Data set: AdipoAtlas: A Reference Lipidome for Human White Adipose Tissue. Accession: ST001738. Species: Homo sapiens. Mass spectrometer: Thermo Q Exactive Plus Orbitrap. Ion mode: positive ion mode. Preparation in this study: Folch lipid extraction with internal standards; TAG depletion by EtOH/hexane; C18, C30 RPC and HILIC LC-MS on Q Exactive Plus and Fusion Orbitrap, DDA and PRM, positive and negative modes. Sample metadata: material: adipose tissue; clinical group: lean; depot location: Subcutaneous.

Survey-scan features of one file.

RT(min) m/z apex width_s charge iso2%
3.18 379.711 1.0e6 19 - -
3.18 214.084 4.4e5 6 - -
3.19 405.195 1.4e6 20 1 -
3.19 737.436 1.2e6 18 - -
3.19 384.217 4.6e5 19 - -
3.19 360.206 3.7e5 7 - -
3.19 613.341 2.9e5 8 1 -
3.19 313.209 2.6e5 7 - -
3.19 378.236 1.2e6 19 - -
3.19 249.031 3.3e5 9 - -
3.19 304.696 3.0e5 4 - -
3.20 335.724 2.3e6 20 - -
3.20 369.222 1.1e6 16 - -
3.20 550.628 8.7e5 7 1 -
3.20 318.196 5.0e5 14 - -
3.20 452.519 2.9e5 4 1 -
3.20 378.737 2.8e5 12 - -
3.24 383.213 2.8e6 20 - -
3.24 323.181 2.7e6 21 1 -
3.24 441.332 6.1e5 6 1 -
3.24 214.084 4.1e5 7 - -
3.24 523.601 3.0e5 5 - -
3.26 522.597 7.1e5 6 - -
3.26 280.175 4.9e5 21 - -
3.28 290.248 7.5e5 5 1 -
3.28 208.156 3.7e5 3 - -
3.29 302.196 2.7e6 6 1 -
3.29 494.566 3.7e5 4 - -
3.29 228.232 3.3e5 7 - -
3.30 244.264 9.3e5 5 1 -
3.30 164.093 2.6e5 3 - -
3.31 244.227 2.8e5 10 - -
3.32 343.332 2.4e5 8 - -
3.33 214.084 3.9e5 12 - -
3.33 174.957 2.4e5 54 - -
3.34 164.093 2.5e5 3 - -
3.37 399.411 7.5e5 5 1 -
3.38 368.425 3.9e5 6 1 -
3.39 480.353 5.8e5 9 1 -
3.39 270.315 4.4e5 11 1 -
3.39 485.309 2.7e5 7 1 -
3.39 198.997 2.6e5 17 - -
3.40 163.969 3.2e5 58 - -
3.41 201.976 3.3e5 57 - -
3.42 623.767 2.4e5 5 - -
3.43 199.006 2.4e5 42 - -
3.44 242.284 1.4e6 6 1 -
3.44 421.259 5.5e5 19 2 -
3.44 214.084 4.2e5 7 - -
3.44 188.093 2.6e5 17 - -
3.45 175.098 4.0e5 6 - -
3.45 184.170 4.0e5 6 - -
3.46 206.175 1.4e6 7 1 -
3.46 177.055 6.9e5 238 - -
3.47 855.077 2.8e5 29 - -
3.47 444.262 2.6e5 30 - -
3.50 183.062 2.0e6 47 1 -
3.50 457.277 9.3e5 9 1 -
3.50 648.380 3.8e5 21 1 -
3.50 184.003 2.8e5 21 - -
3.50 452.322 2.0e6 9 1 -
3.50 645.429 1.1e6 62 2 -
3.50 659.445 5.2e5 15 2 -
3.50 614.758 3.3e5 20 - -
3.50 854.575 3.2e5 36 - -
3.51 234.206 2.9e5 8 - -
3.51 165.965 2.3e5 49 - -
3.52 214.095 3.1e5 18 - -
3.54 284.295 4.1e5 8 1 -
3.54 614.423 2.8e5 12 - -
3.56 158.973 2.5e6 71 1 -
3.56 177.981 1.9e6 65 - -
3.56 214.253 1.2e6 6 1 -
3.56 158.978 8.5e5 71 1 -
3.58 337.169 3.4e5 8 - -
3.60 337.700 5.7e5 11 - -
3.61 318.697 2.5e5 5 - -
3.61 202.014 2.5e5 38 - -
3.62 360.339 4.0e5 6 - -
3.62 214.095 3.5e5 21 - -
3.62 646.432 3.2e5 37 - -
3.62 599.748 2.4e5 18 - -
3.63 163.098 1.8e6 2 - -
3.63 165.114 1.4e6 2 - -
3.63 192.124 8.6e5 2 - -
3.63 167.129 8.3e5 2 - -
3.63 178.109 8.0e5 5 - -
3.63 190.109 7.3e5 2 - -
3.63 194.140 5.9e5 2 - -
3.63 177.113 5.4e5 2 - -
3.63 180.124 5.4e5 2 - -
3.63 204.124 5.3e5 2 - -
3.63 161.082 5.3e5 2 - -
3.63 206.140 4.9e5 3 - -
3.63 155.129 4.7e5 2 - -
3.63 179.129 4.4e5 2 - -
3.63 175.098 4.3e5 2 - -
3.63 165.077 4.1e5 4 - -
3.63 169.145 4.0e5 2 - -
3.63 217.120 3.7e5 7 - -
3.63 202.109 3.1e5 13 - -
3.63 233.151 3.1e5 3 - -
3.63 164.093 2.4e5 2 - -
3.63 605.414 4.5e5 12 - -
3.64 632.417 7.8e5 42 2 -
3.65 898.602 2.9e5 19 2 -
3.66 228.232 1.2e6 7 1 -
3.66 666.390 4.5e5 81 - -
3.67 631.915 2.2e6 43 - -
3.67 605.748 2.5e5 22 - -
3.70 176.023 1.6e6 76 - -
3.71 667.442 1.2e6 47 - -
3.71 388.394 6.5e5 5 1 -
3.71 726.543 3.8e5 13 - -
3.72 298.347 1.0e6 6 1 -
3.72 402.226 3.3e5 23 - -
3.73 201.072 1.3e6 60 - -
3.73 219.174 4.7e5 13 - -
3.74 183.062 1.9e6 15 - -
3.74 681.458 6.1e5 28 2 -
3.74 633.891 3.0e5 22 - -
3.75 356.389 2.0e6 4 1 -
3.75 401.724 7.1e5 26 - -
3.75 804.590 2.9e5 8 - -
3.76 605.079 4.6e5 22 - -
3.76 619.755 4.2e5 9 - -
3.76 694.466 3.2e5 23 - -
3.76 198.997 2.4e5 31 - -
3.77 360.362 1.9e6 4 1 -
3.77 806.606 4.5e5 14 1 -
3.77 668.445 3.8e5 31 - -
3.77 785.414 3.1e5 25 - -
3.77 552.411 2.7e5 10 1 -
3.77 634.393 2.3e5 21 - -
3.78 153.114 1.6e6 3 - -
3.78 390.733 1.5e6 26 - -
3.78 151.098 1.4e6 4 - -
3.78 449.222 1.1e6 14 1 -
3.78 165.114 1.0e6 3 - -
3.78 167.129 7.5e5 2 - -
3.78 192.124 6.7e5 4 - -
3.78 178.109 5.7e5 4 - -
3.78 190.109 4.8e5 4 - -
3.78 194.140 4.4e5 3 - -
3.78 179.129 3.8e5 2 - -
3.78 629.433 3.7e5 17 - -
3.78 204.124 3.3e5 3 - -
3.78 180.124 3.2e5 4 - -
3.78 161.082 3.1e5 2 - -
3.78 170.027 2.9e5 109 - -
3.78 167.093 2.9e5 2 - -
3.78 169.145 2.9e5 2 - -
3.78 158.092 2.8e5 2 - -
3.78 179.093 2.5e5 2 - -
3.78 169.108 2.4e5 2 - -
3.78 152.118 2.4e5 4 - -
3.79 306.290 2.7e6 5 1 -
3.81 394.749 3.9e5 9 - -
3.82 453.343 1.1e6 12 1 -
3.82 270.315 9.5e5 6 - -
3.82 368.211 4.9e5 14 - -
3.82 244.264 3.3e5 6 - -
3.82 221.671 6.3e5 7 - -
3.82 762.543 3.1e5 10 1 -
3.82 769.516 2.4e5 9 - -
3.83 788.489 3.7e5 10 1 -
3.84 738.543 2.8e6 11 - -
3.84 427.240 2.7e6 13 1 -
3.84 772.524 8.7e5 11 1 -
3.85 221.170 2.4e6 7 - -
3.85 780.591 2.1e6 16 1 -
3.85 395.757 4.2e5 10 2 -
3.85 766.574 4.1e5 15 1 -
3.85 790.505 3.7e5 14 1 -
3.85 770.524 3.6e5 6 2 -
3.85 756.508 3.1e5 6 - -
3.85 530.288 3.1e5 10 - -
3.85 441.332 3.1e5 7 - -
3.85 242.284 2.5e5 7 - -
3.85 770.018 2.3e5 5 - -
3.86 727.536 4.6e5 5 - -
3.86 214.084 4.2e5 28 - -
3.86 764.559 4.2e5 14 - -
3.86 629.098 3.1e5 25 - -
3.87 324.202 2.6e5 15 - -
3.88 230.248 1.1e6 6 - -
3.88 757.515 3.8e5 9 2 -
3.88 206.129 3.2e5 7 - -
3.89 183.061 1.2e6 2 - -
3.89 771.530 2.9e5 9 2 -
3.89 782.597 2.8e5 11 - -
3.89 739.546 1.3e6 11 1 -
3.89 920.615 2.7e5 32 1 -
3.90 524.379 7.3e5 9 1 -
3.90 762.472 5.0e5 10 1 -
3.90 620.424 2.7e5 12 - -
3.91 746.509 1.1e6 10 1 -
3.91 793.557 5.4e5 9 - -
3.91 757.010 2.5e5 8 - -
3.92 722.511 2.0e6 13 1 -
